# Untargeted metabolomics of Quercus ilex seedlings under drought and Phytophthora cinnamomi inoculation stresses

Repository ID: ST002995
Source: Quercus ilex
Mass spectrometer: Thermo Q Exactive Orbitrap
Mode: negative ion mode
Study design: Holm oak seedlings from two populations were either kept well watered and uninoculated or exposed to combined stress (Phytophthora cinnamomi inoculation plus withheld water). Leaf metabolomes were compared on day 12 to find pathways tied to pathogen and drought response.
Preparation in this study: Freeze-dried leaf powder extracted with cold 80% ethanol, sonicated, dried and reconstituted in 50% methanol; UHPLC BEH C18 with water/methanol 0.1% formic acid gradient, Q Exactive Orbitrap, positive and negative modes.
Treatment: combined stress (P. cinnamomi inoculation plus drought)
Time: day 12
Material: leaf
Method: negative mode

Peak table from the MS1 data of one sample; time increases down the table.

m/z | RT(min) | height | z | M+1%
711.396 | 8.26 | 2.6e6 | 1 | 39
779.383 | 8.26 | 9.5e5 | 1 | 30
599.307 | 8.26 | 8.8e5 | - | -
112.982 | 8.27 | 2.8e6 | - | -
601.323 | 8.27 | 1.2e6 | 1 | 37
407.302 | 8.28 | 8.9e5 | 1 | 26
117.929 | 8.29 | 2.4e6 | - | -
144.923 | 8.29 | 2.3e6 | - | -
117.929 | 8.30 | 2.4e6 | - | -
331.249 | 8.31 | 8.1e6 | 1 | 19
399.236 | 8.31 | 1.1e6 | 1 | 20
553.359 | 8.32 | 2.5e6 | 1 | 33
118.927 | 8.32 | 7.8e5 | - | -
99.926 | 8.32 | 7.5e5 | - | -
551.343 | 8.32 | 2.8e6 | 1 | 32
895.170 | 8.32 | 1.1e6 | - | -
761.373 | 8.33 | 3.7e6 | 1 | 39
779.330 | 8.33 | 8.1e5 | 1 | 60
229.144 | 8.33 | 7.7e5 | - | -
619.331 | 8.33 | 7.3e5 | 1 | 32
693.385 | 8.34 | 7.4e6 | 1 | 43
329.233 | 8.34 | 5.6e6 | 1 | 21
397.220 | 8.34 | 8.5e5 | 1 | 20
641.260 | 8.34 | 8.3e5 | 1 | 48
763.388 | 8.35 | 8.5e6 | 1 | 44
579.302 | 8.35 | 1.9e6 | 1 | 31
747.372 | 8.35 | 9.2e5 | 1 | 32
685.373 | 8.35 | 7.6e5 | 1 | 37
115.921 | 8.36 | 3.0e6 | - | -
781.347 | 8.36 | 1.5e6 | 1 | 52
327.217 | 8.36 | 8.2e5 | 1 | 18
473.273 | 8.37 | 1.6e6 | 1 | 23
563.307 | 8.37 | 7.6e5 | 1 | 30
405.286 | 8.38 | 5.4e6 | 1 | 25
78.959 | 8.38 | 2.2e6 | - | -
131.944 | 8.40 | 1.5e6 | - | -
117.929 | 8.40 | 2.6e6 | - | -
144.923 | 8.40 | 2.3e6 | - | -
535.239 | 8.40 | 1.8e6 | 1 | 30
483.244 | 8.40 | 8.0e5 | 1 | 25
99.926 | 8.41 | 9.3e5 | - | -
131.944 | 8.43 | 1.5e6 | - | -
447.260 | 8.43 | 9.4e5 | 1 | 27
115.921 | 8.44 | 4.6e6 | - | -
113.025 | 8.44 | 1.1e6 | - | -
227.165 | 8.45 | 2.3e6 | 1 | 14
239.129 | 8.46 | 1.4e6 | 1 | 17
599.307 | 8.46 | 9.8e5 | 1 | 32
857.454 | 8.46 | 7.4e5 | 1 | 48
144.923 | 8.47 | 2.7e6 | - | -
445.244 | 8.47 | 1.6e6 | 1 | 21
117.929 | 8.48 | 2.5e6 | - | -
115.921 | 8.48 | 4.5e6 | - | -
144.923 | 8.49 | 2.9e6 | - | -
89.024 | 8.49 | 1.4e6 | - | -
553.359 | 8.49 | 1.9e6 | 1 | 34
541.265 | 8.49 | 9.9e5 | 1 | 38
577.286 | 8.50 | 2.7e6 | 1 | 28
287.223 | 8.50 | 2.3e6 | 1 | 17
603.245 | 8.51 | 1.3e6 | 1 | 32
557.239 | 8.51 | 7.3e5 | 1 | 55
389.291 | 8.52 | 1.4e6 | 1 | 23
115.921 | 8.53 | 5.1e6 | - | -
131.944 | 8.53 | 1.6e6 | - | -
555.281 | 8.53 | 1.5e6 | 1 | 28
144.923 | 8.54 | 2.9e6 | - | -
78.959 | 8.54 | 1.9e6 | - | -
89.024 | 8.56 | 1.3e6 | - | -
551.343 | 8.56 | 3.3e6 | 1 | 33
255.106 | 8.56 | 1.1e6 | 1 | 16
619.331 | 8.56 | 7.9e5 | 1 | 38
579.302 | 8.56 | 7.7e5 | - | -
357.264 | 8.57 | 9.1e5 | 1 | 26
559.276 | 8.58 | 1.6e6 | 1 | 32
823.188 | 8.59 | 7.4e6 | 1 | 47
937.181 | 8.59 | 1.4e6 | 1 | 53
293.176 | 8.61 | 4.6e6 | 1 | 18
89.024 | 8.62 | 1.4e6 | - | -
131.944 | 8.63 | 1.5e6 | - | -
543.281 | 8.63 | 2.6e6 | 1 | 33
447.260 | 8.64 | 1.2e6 | - | -
601.323 | 8.64 | 6.3e6 | 1 | 33
311.186 | 8.64 | 1.2e6 | 1 | 20
555.244 | 8.64 | 8.7e5 | 1 | 29
669.310 | 8.65 | 1.0e6 | 1 | 39
695.401 | 8.65 | 1.2e6 | 1 | 44
112.419 | 8.66 | 7.9e5 | - | -
144.923 | 8.67 | 2.8e6 | - | -
113.556 | 8.67 | 7.9e5 | - | -
391.306 | 8.68 | 5.7e6 | 1 | 23
535.276 | 8.68 | 1.2e6 | 1 | 33
357.264 | 8.68 | 7.7e5 | 1 | 24
115.921 | 8.68 | 4.8e6 | - | -
827.443 | 8.68 | 9.1e5 | 1 | 54
78.959 | 8.69 | 2.1e6 | - | -
513.270 | 8.69 | 1.8e6 | 1 | 32
118.927 | 8.70 | 7.3e5 | - | -
144.923 | 8.71 | 2.9e6 | - | -
78.959 | 8.71 | 2.0e6 | - | -
99.926 | 8.71 | 1.1e6 | - | -
78.959 | 8.74 | 2.1e6 | - | -
937.181 | 8.74 | 1.9e6 | 1 | 51
114.934 | 8.74 | 1.2e6 | - | -
823.188 | 8.74 | 6.4e6 | 1 | 50
511.254 | 8.74 | 1.3e6 | 1 | 32
89.024 | 8.75 | 1.4e6 | - | -
645.274 | 8.75 | 1.4e6 | 1 | 32
577.286 | 8.75 | 6.7e6 | 1 | 31
117.929 | 8.77 | 2.6e6 | - | -
144.923 | 8.77 | 2.8e6 | - | -
243.160 | 8.78 | 7.7e5 | - | -
827.443 | 8.79 | 8.1e5 | 1 | 43
115.921 | 8.79 | 5.0e6 | - | -
194.082 | 8.79 | 1.7e6 | 1 | 12
89.024 | 8.79 | 1.4e6 | - | -
144.923 | 8.80 | 3.1e6 | - | -
99.926 | 8.80 | 1.0e6 | - | -
271.097 | 8.80 | 9.6e5 | 1 | 16
575.271 | 8.80 | 9.4e5 | 1 | 35
113.556 | 8.82 | 9.5e5 | - | -
549.255 | 8.83 | 2.6e6 | 1 | 27
389.291 | 8.84 | 5.2e6 | 1 | 22
313.238 | 8.84 | 2.1e6 | 1 | 23
695.401 | 8.85 | 2.1e6 | 1 | 40
763.388 | 8.85 | 9.8e5 | 1 | 38
557.296 | 8.85 | 7.8e5 | 1 | 38
112.982 | 8.85 | 3.2e6 | - | -
391.306 | 8.86 | 4.4e6 | 1 | 27
78.959 | 8.86 | 2.2e6 | - | -
115.921 | 8.86 | 5.3e6 | - | -
543.281 | 8.86 | 2.0e6 | 1 | 31
110.976 | 8.87 | 5.7e6 | - | -
226.978 | 8.87 | 3.7e6 | - | -
827.444 | 8.87 | 1.2e6 | 1 | 47
459.202 | 8.87 | 1.0e6 | 1 | 28
456.219 | 8.87 | 2.2e6 | 1 | 19
118.927 | 8.88 | 7.9e5 | - | -
131.944 | 8.89 | 2.1e6 | - | -
112.419 | 8.89 | 1.1e6 | - | -
113.556 | 8.89 | 1.1e6 | - | -
317.143 | 8.89 | 7.8e5 | - | -
445.244 | 8.90 | 2.0e6 | 1 | 25
839.443 | 8.91 | 3.3e6 | 1 | 48
144.923 | 8.91 | 2.8e6 | - | -
907.431 | 8.91 | 8.9e5 | 1 | 55
395.243 | 8.93 | 7.9e5 | 1 | 27
543.281 | 8.94 | 1.8e6 | 1 | 32
166.994 | 8.95 | 6.1e6 | - | -
412.966 | 8.95 | 1.8e6 | 1 | 9
457.278 | 8.95 | 1.6e6 | 1 | 22
89.024 | 8.95 | 1.3e6 | - | -
112.982 | 8.96 | 3.0e6 | - | -
893.430 | 8.96 | 1.4e6 | 1 | 58
558.326 | 8.96 | 1.3e6 | 1 | 25
927.405 | 8.96 | 1.3e6 | 1 | 60
977.434 | 8.96 | 1.7e6 | 1 | 50
490.338 | 8.96 | 9.2e5 | 1 | 28
93.499 | 8.96 | 8.3e5 | - | -
831.430 | 8.96 | 7.7e5 | 1 | 44
93.497 | 8.96 | 7.6e5 | - | -
248.950 | 8.97 | 7.6e5 | - | -
112.982 | 8.97 | 3.0e6 | - | -
331.249 | 8.97 | 9.3e5 | 1 | 21
110.976 | 8.98 | 4.9e6 | - | -
131.944 | 9.00 | 1.7e6 | - | -
144.923 | 9.02 | 2.8e6 | - | -
839.443 | 9.02 | 2.0e6 | 1 | 48
113.556 | 9.02 | 9.5e5 | - | -
112.419 | 9.02 | 9.3e5 | - | -
89.024 | 9.03 | 1.3e6 | - | -
280.898 | 9.04 | 8.5e5 | - | -
166.994 | 9.04 | 6.4e6 | 1 | 3
977.434 | 9.04 | 1.7e6 | 1 | 56
893.430 | 9.04 | 1.6e6 | 1 | 60
927.405 | 9.04 | 1.4e6 | 1 | 76
93.499 | 9.04 | 9.6e5 | - | -
693.385 | 9.04 | 9.4e5 | 1 | 39
93.497 | 9.04 | 8.1e5 | - | -
560.279 | 9.06 | 2.8e6 | - | -
627.263 | 9.06 | 2.2e6 | - | -
249.964 | 9.06 | 5.4e6 | 1 | 20
154.974 | 9.06 | 4.2e6 | - | -
446.267 | 9.07 | 1.1e6 | 1 | 23
89.024 | 9.08 | 1.4e6 | - | -
445.244 | 9.08 | 7.9e5 | 1 | 20
269.122 | 9.08 | 2.7e6 | 1 | 18
197.963 | 9.09 | 1.1e6 | - | -
679.406 | 9.10 | 2.0e6 | 1 | 39
695.401 | 9.11 | 8.1e6 | 1 | 39
747.395 | 9.11 | 1.3e6 | 1 | 46
763.388 | 9.12 | 2.1e6 | 1 | 42
113.556 | 9.12 | 9.4e5 | - | -
112.419 | 9.12 | 9.2e5 | - | -
131.944 | 9.14 | 1.7e6 | - | -
349.215 | 9.15 | 9.3e5 | 1 | 19
309.207 | 9.15 | 2.2e6 | 1 | 21
115.921 | 9.17 | 5.3e6 | - | -
117.929 | 9.17 | 2.5e6 | - | -
144.923 | 9.17 | 3.2e6 | - | -
695.401 | 9.20 | 7.2e6 | 1 | 40
763.388 | 9.20 | 2.4e6 | 1 | 37
131.944 | 9.20 | 1.7e6 | - | -
144.923 | 9.20 | 3.1e6 | - | -
825.464 | 9.22 | 3.1e6 | 1 | 47
893.451 | 9.22 | 1.0e6 | 1 | 50
91.004 | 9.22 | 4.3e6 | - | -
239.067 | 9.22 | 1.7e6 | 1 | 13
115.921 | 9.24 | 5.3e6 | - | -
233.155 | 9.25 | 2.1e6 | 1 | 18
269.131 | 9.26 | 4.3e6 | 1 | 14
98.939 | 9.26 | 1.1e6 | - | -
102.957 | 9.27 | 1.4e6 | - | -
89.024 | 9.27 | 1.4e6 | - | -
144.923 | 9.27 | 3.8e6 | - | -
99.926 | 9.27 | 1.1e6 | - | -
115.921 | 9.28 | 5.7e6 | - | -
113.555 | 9.28 | 9.0e5 | - | -
112.420 | 9.28 | 8.8e5 | - | -
91.004 | 9.28 | 4.4e6 | - | -
131.944 | 9.28 | 1.9e6 | - | -
78.959 | 9.30 | 2.0e6 | - | -
391.306 | 9.30 | 9.7e5 | 1 | 24
131.944 | 9.34 | 2.0e6 | - | -
387.286 | 9.34 | 1.2e6 | 1 | 26
91.004 | 9.34 | 4.3e6 | - | -
144.923 | 9.34 | 3.3e6 | - | -
679.406 | 9.35 | 1.5e6 | 1 | 47
561.291 | 9.35 | 2.6e6 | 1 | 30
341.269 | 9.36 | 8.5e5 | - | -
533.348 | 9.36 | 2.4e6 | 1 | 34
487.343 | 9.36 | 1.9e6 | 1 | 40
555.330 | 9.36 | 1.1e6 | 1 | 38
283.137 | 9.37 | 1.6e6 | - | -
99.926 | 9.38 | 1.1e6 | - | -
78.959 | 9.39 | 2.1e6 | - | -
131.944 | 9.39 | 1.9e6 | - | -
112.982 | 9.40 | 3.0e6 | - | -
825.464 | 9.41 | 4.7e6 | 1 | 50
893.452 | 9.41 | 1.6e6 | 1 | 50
78.959 | 9.44 | 1.9e6 | - | -
144.923 | 9.44 | 3.4e6 | - | -
144.923 | 9.47 | 3.9e6 | - | -
131.944 | 9.47 | 1.9e6 | - | -
102.957 | 9.47 | 1.5e6 | - | -
277.144 | 9.47 | 9.7e5 | 1 | 19
89.024 | 9.49 | 1.3e6 | - | -
102.957 | 9.50 | 1.5e6 | - | -
112.981 | 9.51 | 3.3e6 | - | -
144.923 | 9.52 | 3.7e6 | - | -
115.921 | 9.53 | 6.0e6 | - | -
184.916 | 9.55 | 1.2e6 | - | -
131.944 | 9.55 | 2.0e6 | - | -
112.419 | 9.58 | 9.2e5 | - | -
113.555 | 9.58 | 9.1e5 | - | -
313.238 | 9.60 | 1.7e6 | 1 | 19
221.155 | 9.61 | 2.2e6 | 1 | 18
422.327 | 9.61 | 3.1e6 | 1 | 30
291.197 | 9.64 | 1.4e6 | 1 | 23
102.957 | 9.65 | 1.4e6 | - | -
115.921 | 9.67 | 5.3e6 | - | -
131.944 | 9.68 | 2.1e6 | - | -
361.199 | 9.70 | 2.7e6 | 1 | 21
429.187 | 9.70 | 1.2e6 | 1 | 22
91.004 | 9.70 | 4.5e6 | - | -
144.924 | 9.72 | 3.2e6 | - | -
471.348 | 9.73 | 1.2e6 | 1 | 34
91.004 | 9.74 | 4.4e6 | 1 | 3
144.923 | 9.74 | 3.6e6 | - | -
131.944 | 9.74 | 1.9e6 | - | -
115.921 | 9.77 | 5.9e6 | - | -
298.156 | 9.77 | 1.9e6 | 1 | 10
250.145 | 9.78 | 4.6e6 | 1 | 19
91.004 | 9.78 | 4.2e6 | - | -
131.944 | 9.79 | 2.1e6 | - | -
365.140 | 9.79 | 1.2e6 | 1 | 16
144.923 | 9.80 | 3.7e6 | - | -
78.959 | 9.80 | 2.0e6 | - | -
89.024 | 9.80 | 1.3e6 | - | -
315.254 | 9.80 | 7.7e5 | 1 | 24
131.944 | 9.81 | 2.1e6 | - | -
99.926 | 9.82 | 1.2e6 | - | -
115.921 | 9.84 | 5.7e6 | - | -
91.004 | 9.84 | 4.3e6 | - | -
115.921 | 9.88 | 6.1e6 | - | -
78.959 | 9.88 | 2.1e6 | - | -
525.269 | 9.89 | 1.1e6 | 1 | 29
198.932 | 9.89 | 9.2e5 | - | -
116.921 | 9.89 | 8.4e5 | - | -
144.923 | 9.89 | 3.8e6 | - | -
265.148 | 9.90 | 8.6e5 | - | -
112.418 | 9.91 | 7.5e5 | - | -
115.921 | 9.91 | 6.2e6 | - | -
131.944 | 9.91 | 2.0e6 | - | -
102.957 | 9.91 | 1.5e6 | - | -
241.072 | 9.91 | 8.0e5 | - | -
295.228 | 9.92 | 2.6e6 | 1 | 20
112.419 | 9.92 | 7.9e5 | - | -
113.557 | 9.93 | 8.3e5 | - | -
112.418 | 9.94 | 7.5e5 | - | -
91.004 | 9.95 | 3.5e6 | 1 | 4
78.959 | 9.96 | 1.9e6 | - | -
78.959 | 9.97 | 1.9e6 | - | -
492.354 | 9.97 | 7.5e5 | 1 | 31
266.919 | 9.99 | 2.4e6 | - | -
115.921 | 9.99 | 5.9e6 | - | -
789.353 | 10.00 | 6.3e6 | 1 | 41
91.004 | 10.00 | 4.1e6 | - | -
857.340 | 10.00 | 2.1e6 | 1 | 38
773.337 | 10.00 | 1.0e6 | 1 | 35
311.223 | 10.00 | 1.3e6 | 1 | 24
91.004 | 10.02 | 3.3e6 | - | -
333.135 | 10.02 | 3.6e6 | 1 | 14
401.122 | 10.02 | 1.1e6 | 1 | 19
113.557 | 10.03 | 7.4e5 | - | -
115.921 | 10.04 | 6.3e6 | - | -
144.923 | 10.04 | 3.6e6 | - | -
91.004 | 10.05 | 3.8e6 | - | -
298.156 | 10.06 | 1.1e6 | - | -
131.944 | 10.06 | 2.2e6 | - | -
98.939 | 10.06 | 1.4e6 | - | -
297.153 | 10.07 | 6.5e6 | - | -
115.921 | 10.07 | 6.5e6 | - | -
613.280 | 10.07 | 1.5e6 | 1 | 44
419.301 | 10.07 | 9.0e5 | 1 | 29
630.302 | 10.08 | 8.6e5 | 1 | 30
562.315 | 10.08 | 5.3e6 | 1 | 31
91.004 | 10.08 | 4.2e6 | - | -
212.911 | 10.08 | 2.2e6 | - | -
789.353 | 10.09 | 6.2e6 | 1 | 40
857.340 | 10.09 | 2.3e6 | 1 | 36
773.337 | 10.09 | 9.6e5 | 1 | 38
474.262 | 10.10 | 3.3e6 | 1 | 23
527.286 | 10.10 | 9.0e5 | 1 | 29
365.231 | 10.10 | 2.3e6 | 1 | 18
353.176 | 10.11 | 4.0e6 | 1 | 21
471.348 | 10.11 | 3.1e6 | 1 | 33
379.156 | 10.11 | 1.6e6 | 1 | 22
539.335 | 10.11 | 1.4e6 | 1 | 37
517.353 | 10.11 | 1.1e6 | 1 | 37
433.218 | 10.11 | 8.8e5 | 1 | 25
113.556 | 10.11 | 8.4e5 | - | -
112.419 | 10.11 | 8.3e5 | - | -
295.228 | 10.11 | 8.2e5 | 1 | 26
144.923 | 10.14 | 3.5e6 | - | -
78.959 | 10.14 | 2.0e6 | - | -
102.932 | 10.14 | 1.2e6 | - | -
131.944 | 10.14 | 2.1e6 | - | -
647.328 | 10.15 | 1.1e6 | 1 | 42
695.287 | 10.16 | 1.9e6 | 1 | 32
611.284 | 10.16 | 1.5e6 | 1 | 25
549.283 | 10.16 | 9.9e5 | 1 | 30
115.921 | 10.16 | 6.1e6 | - | -
645.258 | 10.16 | 1.2e6 | 1 | 46
91.004 | 10.17 | 3.8e6 | - | -
110.976 | 10.18 | 6.5e6 | - | -
562.315 | 10.18 | 7.9e6 | 1 | 30
630.302 | 10.18 | 1.4e6 | 1 | 35
115.921 | 10.19 | 6.5e6 | - | -
144.923 | 10.19 | 3.7e6 | - | -
474.262 | 10.19 | 5.4e6 | 1 | 23
542.250 | 10.19 | 9.6e5 | - | -
131.944 | 10.20 | 2.0e6 | - | -
144.923 | 10.20 | 3.5e6 | - | -
527.286 | 10.20 | 9.5e5 | 1 | 35
791.368 | 10.24 | 1.0e6 | 1 | 42
723.381 | 10.24 | 3.6e6 | 1 | 37
695.287 | 10.24 | 2.0e6 | 1 | 30
645.258 | 10.24 | 1.3e6 | 1 | 35
549.283 | 10.24 | 9.8e5 | 1 | 30
539.335 | 10.24 | 8.1e5 | 1 | 29
611.284 | 10.25 | 1.6e6 | 1 | 30
471.348 | 10.25 | 1.3e6 | 1 | 24
553.263 | 10.26 | 3.9e6 | 1 | 32
131.944 | 10.26 | 2.1e6 | - | -
299.259 | 10.27 | 3.8e6 | 1 | 18
144.923 | 10.27 | 3.3e6 | - | -
112.418 | 10.27 | 8.8e5 | - | -
91.004 | 10.28 | 4.2e6 | 1 | 3
478.390 | 10.28 | 1.6e6 | 1 | 37
277.217 | 10.28 | 9.6e5 | - | -
593.273 | 10.29 | 4.5e6 | 1 | 30
577.268 | 10.29 | 3.0e6 | 1 | 29
564.330 | 10.32 | 2.0e6 | 1 | 30
791.368 | 10.32 | 8.1e5 | 1 | 40
723.381 | 10.33 | 3.0e6 | 1 | 39
113.556 | 10.33 | 9.9e5 | - | -
112.420 | 10.33 | 9.8e5 | - | -
101.934 | 10.33 | 4.4e6 | - | -
131.944 | 10.33 | 2.0e6 | - | -
377.161 | 10.33 | 1.5e6 | 1 | 22
476.278 | 10.34 | 2.2e6 | 1 | 26
144.923 | 10.35 | 4.0e6 | - | -
91.004 | 10.35 | 3.8e6 | - | -
112.982 | 10.35 | 3.3e6 | - | -
131.944 | 10.36 | 2.0e6 | - | -
431.220 | 10.36 | 1.1e6 | 1 | 30
78.959 | 10.37 | 2.0e6 | - | -
519.369 | 10.37 | 1.7e6 | 1 | 34
587.356 | 10.37 | 1.4e6 | 1 | 42
113.555 | 10.37 | 9.2e5 | - | -
